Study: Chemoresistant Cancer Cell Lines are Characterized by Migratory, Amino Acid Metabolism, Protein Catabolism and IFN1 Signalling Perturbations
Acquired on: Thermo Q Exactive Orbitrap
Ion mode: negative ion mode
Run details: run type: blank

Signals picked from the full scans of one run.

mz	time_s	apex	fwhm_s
313.917	898	1.9e6	148
895.741	899	1.3e6	14
611.824	900	1.1e6	5
689.450	902	1.2e6	23
162.960	903	9.4e7	206
682.123	903	1.2e6	9
913.779	906	1.1e6	7
661.451	906	1.1e6	11
228.887	907	9.7e5	10
96.988	909	1.9e6	14
600.333	909	9.6e5	5
716.130	910	1.4e6	12
379.387	910	1.0e6	53
432.870	911	1.2e6	16
294.868	911	1.1e6	11
100.985	912	8.0e7	35
190.955	912	1.6e6	157
1015.672	912	1.4e6	111
516.352	912	1.2e6	7
695.306	912	9.8e5	36
272.921	913	2.7e7	197
400.812	913	1.2e6	54
761.252	913	9.6e5	14
895.744	914	9.9e5	13
229.935	915	5.4e6	182
611.325	915	1.0e6	7
206.950	916	4.6e7	206
751.450	916	1.4e6	43
898.209	917	1.4e6	39
772.743	917	1.1e6	22
644.297	917	9.8e5	14
977.749	917	9.6e5	20
334.880	917	2.3e6	13
711.433	917	1.1e6	9
315.401	917	1.0e6	40
323.905	918	1.0e6	69
312.914	919	4.1e7	188
652.817	919	4.1e6	28
704.105	919	9.8e5	24
731.116	920	1.1e6	6
